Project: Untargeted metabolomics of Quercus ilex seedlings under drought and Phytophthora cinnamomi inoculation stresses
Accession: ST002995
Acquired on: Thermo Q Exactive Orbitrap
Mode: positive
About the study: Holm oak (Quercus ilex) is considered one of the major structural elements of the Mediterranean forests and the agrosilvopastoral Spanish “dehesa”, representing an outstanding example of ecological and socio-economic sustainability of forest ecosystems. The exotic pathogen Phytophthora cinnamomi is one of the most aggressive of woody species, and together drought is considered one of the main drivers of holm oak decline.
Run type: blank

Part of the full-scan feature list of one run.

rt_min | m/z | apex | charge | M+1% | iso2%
9.64 | 153.0906 | 2.1e5 | - | - | -
9.64 | 163.0751 | 2.1e5 | - | - | -
9.64 | 573.3572 | 4.0e5 | - | - | -
9.64 | 247.1668 | 2.3e5 | - | - | -
9.64 | 143.0694 | 2.1e5 | - | - | -
9.65 | 212.1430 | 7.0e5 | - | - | -
9.65 | 149.0055 | 1.0e6 | - | - | -
9.66 | 367.2449 | 2.8e5 | - | - | -
9.66 | 150.0757 | 2.5e5 | - | - | -
9.66 | 131.1621 | 2.4e5 | - | - | -
9.66 | 147.0843 | 2.4e5 | - | - | -
9.66 | 166.0640 | 2.2e5 | - | - | -
9.68 | 535.2446 | 3.8e5 | - | - | -
9.68 | 235.1663 | 1.7e6 | - | - | -
9.68 | 213.1845 | 5.6e5 | - | - | -
9.68 | 235.0095 | 2.3e5 | - | - | -
9.69 | 357.1464 | 2.5e5 | - | - | -
9.69 | 195.1740 | 2.4e5 | - | - | -
9.69 | 225.1823 | 4.2e5 | - | - | -
9.69 | 127.0746 | 2.2e5 | - | - | -
9.69 | 299.2574 | 2.1e5 | - | - | -
9.70 | 116.9899 | 7.0e5 | - | - | -
9.70 | 339.2500 | 6.9e5 | - | - | -
9.71 | 313.2733 | 2.5e5 | - | - | -
9.71 | 116.9820 | 6.2e5 | - | - | -
9.71 | 130.0174 | 2.2e5 | - | - | -
9.72 | 377.2655 | 5.7e5 | - | - | -
9.72 | 345.2391 | 3.6e5 | - | - | -
9.72 | 269.1356 | 2.3e5 | - | - | -
9.73 | 320.2556 | 3.6e5 | - | - | -
9.73 | 365.2292 | 3.0e5 | - | - | -
9.73 | 153.1271 | 2.1e5 | - | - | -
9.73 | 261.1828 | 2.1e5 | - | - | -
9.73 | 223.0937 | 2.1e5 | - | - | -
9.73 | 315.1925 | 1.7e6 | 1 | 22 | -
9.73 | 149.0058 | 9.8e5 | - | - | -
9.73 | 310.2368 | 9.4e5 | - | - | -
9.73 | 255.2314 | 7.3e5 | - | - | -
9.73 | 107.0490 | 3.6e5 | - | - | -
9.73 | 363.1747 | 3.4e5 | - | - | -
9.74 | 231.1587 | 1.8e6 | - | - | -
9.74 | 357.1577 | 1.0e6 | - | - | -
9.74 | 139.1115 | 8.7e5 | - | - | -
9.74 | 573.3387 | 8.2e5 | 1 | 35 | -
9.74 | 341.2430 | 5.7e5 | - | - | -
9.74 | 411.0930 | 4.7e5 | - | - | -
9.74 | 217.1431 | 3.6e5 | - | - | -
9.74 | 259.1899 | 3.0e5 | - | - | -
9.74 | 109.0644 | 2.4e5 | - | - | -
9.74 | 121.1010 | 4.5e5 | - | - | -
9.74 | 255.1929 | 3.0e5 | - | - | -
9.74 | 166.0640 | 2.4e5 | - | - | -
9.74 | 304.8938 | 2.3e5 | - | - | -
9.75 | 268.0820 | 1.7e6 | - | - | -
9.75 | 293.1740 | 6.7e5 | - | - | -
9.75 | 291.1925 | 4.2e5 | - | - | -
9.75 | 127.0737 | 2.1e5 | - | - | -
9.75 | 305.1306 | 3.4e5 | - | - | -
9.76 | 143.0692 | 2.2e5 | - | - | -
9.76 | 269.2082 | 2.3e6 | 1 | 18 | -
9.76 | 247.2262 | 2.7e5 | - | - | -
9.77 | 253.2141 | 2.6e5 | - | - | -
9.79 | 271.2262 | 2.8e5 | - | - | -
9.79 | 304.2478 | 1.6e6 | - | - | -
9.79 | 111.1166 | 1.3e6 | - | - | -
9.79 | 325.1770 | 3.9e5 | - | - | -
9.79 | 199.0935 | 3.6e5 | - | - | -
9.79 | 371.2396 | 3.3e5 | - | - | -
9.79 | 349.2343 | 2.8e5 | - | - | -
9.80 | 287.2213 | 7.5e5 | - | - | -
9.80 | 166.9880 | 2.1e5 | - | - | -
9.80 | 291.2526 | 3.6e5 | - | - | -
9.80 | 255.1198 | 2.2e5 | - | - | -
9.80 | 209.1896 | 2.1e5 | - | - | -
9.81 | 249.1820 | 8.9e5 | - | - | -
9.81 | 225.1818 | 6.4e5 | - | - | -
9.81 | 318.2997 | 4.4e5 | - | - | -
9.81 | 308.2791 | 3.8e5 | - | - | -
9.81 | 107.0370 | 2.3e5 | - | - | -
9.81 | 259.0936 | 2.1e5 | - | - | -
9.81 | 232.9171 | 2.1e5 | - | - | -
9.81 | 291.2291 | 4.4e5 | - | - | -
9.81 | 189.0430 | 2.6e5 | - | - | -
9.82 | 293.1742 | 1.2e6 | 1 | 20 | -
9.82 | 393.2603 | 5.4e5 | - | - | -
9.82 | 143.0695 | 2.3e5 | - | - | -
9.82 | 233.1467 | 2.2e5 | - | - | -
9.82 | 367.2449 | 4.7e5 | - | - | -
9.82 | 164.0012 | 2.2e5 | - | - | -
9.83 | 357.2605 | 1.5e6 | 1 | 20 | -
9.83 | 352.3051 | 5.3e5 | - | - | -
9.83 | 326.3776 | 1.7e6 | 1 | 23 | -
9.83 | 229.1406 | 2.6e5 | - | - | -
9.83 | 335.2784 | 2.2e5 | - | - | -
9.83 | 170.9573 | 2.2e5 | - | - | -
9.84 | 149.0057 | 1.0e6 | - | - | -
9.84 | 300.2894 | 3.1e5 | - | - | -
9.84 | 401.2867 | 1.2e6 | 1 | 23 | -
9.84 | 396.3313 | 3.7e5 | - | - | -
9.85 | 210.0065 | 2.1e5 | - | - | -
9.85 | 297.2033 | 1.8e6 | 1 | 16 | -
9.85 | 279.2295 | 4.8e5 | - | - | -
9.85 | 247.2263 | 4.7e5 | - | - | -
9.85 | 266.2476 | 3.5e5 | - | - | -
9.85 | 89.9607 | 2.2e5 | - | - | -
9.86 | 287.2213 | 8.5e5 | - | - | -
9.86 | 445.3128 | 7.4e5 | - | - | -
9.86 | 440.3575 | 4.3e5 | - | - | -
9.86 | 133.0396 | 2.2e5 | - | - | -
9.86 | 365.3521 | 5.6e5 | - | - | -
9.86 | 141.0498 | 2.2e5 | - | - | -
9.87 | 395.2762 | 6.0e5 | - | - | -
9.87 | 317.2081 | 5.1e5 | - | - | -
9.87 | 489.3387 | 4.6e5 | - | - | -
9.87 | 94.0649 | 2.1e5 | - | - | -
9.88 | 403.2320 | 9.7e5 | - | - | -
9.88 | 484.3835 | 3.8e5 | - | - | -
9.88 | 305.2083 | 3.7e5 | - | - | -
9.88 | 106.0403 | 2.3e5 | - | - | -
9.88 | 528.4101 | 3.3e5 | - | - | -
9.88 | 355.1520 | 3.1e5 | - | - | -
9.88 | 253.2141 | 3.1e5 | - | - | -
9.88 | 323.1976 | 2.8e5 | - | - | -
9.88 | 533.3649 | 2.7e5 | - | - | -
9.88 | 285.2419 | 2.6e5 | - | - | -
9.88 | 150.0081 | 2.3e5 | - | - | -
9.89 | 313.2345 | 8.6e5 | - | - | -
9.89 | 333.1700 | 2.2e5 | - | - | -
9.89 | 349.1809 | 4.4e5 | - | - | -
9.89 | 361.2342 | 4.1e5 | - | - | -
9.89 | 143.1064 | 2.4e5 | - | - | -
9.90 | 263.1976 | 6.1e5 | - | - | -
9.90 | 609.3388 | 5.1e5 | - | - | -
9.90 | 241.2158 | 3.7e5 | - | - | -
9.90 | 339.2500 | 3.1e5 | - | - | -
9.90 | 272.9441 | 2.8e5 | - | - | -
9.90 | 253.1770 | 2.6e5 | - | - | -
9.90 | 128.9868 | 2.2e5 | - | - | -
9.90 | 107.0012 | 2.1e5 | - | - | -
9.90 | 351.2498 | 4.1e5 | - | - | -
9.91 | 83.0101 | 2.5e5 | - | - | -
9.91 | 353.2657 | 1.6e6 | 1 | 23 | -
9.91 | 397.2919 | 6.3e5 | - | - | -
9.91 | 405.2604 | 4.7e5 | - | - | -
9.92 | 393.3074 | 1.1e6 | - | - | -
9.92 | 371.3261 | 8.9e5 | - | - | -
9.92 | 291.1927 | 2.9e5 | - | - | -
9.92 | 392.3128 | 8.7e5 | - | - | -
9.93 | 149.0069 | 9.4e5 | - | - | -
9.93 | 323.2188 | 2.5e5 | - | - | -
9.93 | 449.2867 | 4.0e5 | - | - | -
9.93 | 107.0370 | 2.1e5 | - | - | -
9.94 | 493.3128 | 4.4e5 | - | - | -
9.94 | 367.2450 | 2.9e5 | - | - | -
9.94 | 200.2007 | 2.2e5 | - | - | -
9.94 | 394.3285 | 2.1e6 | 1 | 27 | -
9.94 | 371.1621 | 9.1e5 | 1 | 28 | -
9.94 | 217.0679 | 2.5e5 | - | - | -
9.95 | 357.1463 | 5.1e5 | - | - | -
9.95 | 280.2243 | 3.8e5 | - | - | -
9.95 | 537.3389 | 3.4e5 | - | - | -
9.95 | 131.1622 | 2.2e5 | - | - | -
9.95 | 116.9813 | 7.7e5 | - | - | -
9.95 | 377.3020 | 4.7e5 | - | - | -
9.95 | 372.3465 | 3.7e5 | - | - | -
9.95 | 251.1977 | 3.5e5 | - | - | -
9.95 | 581.3649 | 2.6e5 | - | - | -
9.95 | 576.4102 | 2.4e5 | - | - | -
9.95 | 161.9692 | 2.1e5 | - | - | -
9.96 | 341.2294 | 4.0e5 | - | - | -
9.96 | 620.4361 | 3.0e5 | - | - | -
9.96 | 261.1827 | 2.4e5 | - | - | -
9.96 | 94.0649 | 2.1e5 | - | - | -
9.97 | 281.2470 | 6.2e5 | - | - | -
9.97 | 185.1062 | 2.1e5 | - | - | -
9.97 | 341.2079 | 2.9e5 | - | - | -
9.97 | 297.2033 | 2.7e5 | - | - | -
9.97 | 128.9868 | 2.2e5 | - | - | -
9.97 | 109.0639 | 2.1e5 | - | - | -
9.98 | 271.2262 | 2.5e5 | - | - | -
9.98 | 307.1893 | 2.2e5 | - | - | -
9.98 | 127.0751 | 2.2e5 | - | - | -
9.98 | 357.2993 | 6.0e5 | - | - | -
9.98 | 270.3151 | 5.4e5 | - | - | -
9.98 | 274.1588 | 3.6e5 | - | - | -
9.99 | 586.3154 | 1.0e6 | 1 | 37 | -
9.99 | 569.2889 | 5.6e5 | 1 | 48 | -
9.99 | 607.2446 | 5.5e5 | - | - | -
9.99 | 653.2413 | 4.3e5 | - | - | -
9.99 | 375.3098 | 2.9e5 | - | - | -
9.99 | 293.2445 | 2.9e5 | - | - | -
9.99 | 340.8927 | 2.3e5 | - | - | -
9.99 | 320.2555 | 1.4e6 | 1 | 24 | -
9.99 | 298.2738 | 2.4e5 | - | - | -
9.99 | 85.9628 | 2.1e5 | - | - | -
10.00 | 377.1959 | 2.4e5 | - | - | -
10.00 | 399.1779 | 2.9e5 | - | - | -
10.00 | 109.0759 | 2.2e5 | - | - | -
10.00 | 164.9900 | 2.1e5 | - | - | -
10.01 | 249.1820 | 2.4e6 | 1 | 14 | -
